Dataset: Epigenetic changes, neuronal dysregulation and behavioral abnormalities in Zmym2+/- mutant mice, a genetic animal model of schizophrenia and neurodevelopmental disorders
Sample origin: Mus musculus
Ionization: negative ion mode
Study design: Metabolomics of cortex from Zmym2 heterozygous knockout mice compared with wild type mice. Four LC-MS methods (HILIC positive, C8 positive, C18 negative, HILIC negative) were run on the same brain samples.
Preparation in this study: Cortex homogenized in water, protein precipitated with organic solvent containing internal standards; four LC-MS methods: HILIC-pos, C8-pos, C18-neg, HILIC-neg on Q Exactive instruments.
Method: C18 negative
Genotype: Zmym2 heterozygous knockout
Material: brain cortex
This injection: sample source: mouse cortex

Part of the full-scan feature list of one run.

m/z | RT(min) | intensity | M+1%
475.989 | 0.81 | 7.4e5 | -
80.965 | 0.81 | 6.9e5 | -
270.976 | 0.81 | 6.6e5 | -
505.073 | 0.81 | 6.4e5 | -
521.018 | 0.81 | 6.4e5 | -
189.004 | 0.81 | 6.2e5 | -
268.983 | 0.81 | 6.0e5 | -
812.982 | 0.81 | 5.2e5 | -
388.013 | 0.81 | 5.2e5 | -
287.077 | 0.81 | 5.0e5 | -
478.096 | 0.81 | 4.7e5 | -
238.986 | 0.81 | 4.5e5 | -
296.894 | 0.81 | 3.5e5 | -
443.811 | 0.81 | 2.0e6 | -
541.787 | 0.81 | 1.6e6 | -
639.010 | 0.81 | 1.5e6 | -
510.858 | 0.81 | 1.4e6 | -
473.081 | 0.81 | 1.3e6 | -
447.030 | 0.81 | 1.2e6 | -
526.823 | 0.81 | 1.1e6 | -
240.965 | 0.81 | 1.1e6 | -
541.032 | 0.81 | 1.1e6 | -
624.800 | 0.81 | 9.9e5 | -
97.959 | 0.81 | 9.3e5 | -
639.764 | 0.81 | 9.1e5 | -
588.073 | 0.81 | 8.8e5 | -
590.904 | 0.81 | 8.4e5 | -
462.921 | 0.81 | 8.0e5 | -
469.059 | 0.81 | 7.3e5 | -
736.987 | 0.81 | 6.9e5 | -
249.873 | 0.81 | 6.9e5 | -
496.002 | 0.81 | 5.4e5 | -
414.858 | 0.81 | 5.0e5 | -
183.886 | 0.82 | 8.3e5 | -
435.829 | 0.82 | 7.3e5 | -
596.914 | 0.82 | 6.8e5 | -
92.227 | 0.82 | 6.5e5 | -
532.840 | 0.82 | 6.2e5 | -
289.999 | 0.82 | 4.7e5 | -
129.472 | 0.82 | 4.2e5 | -
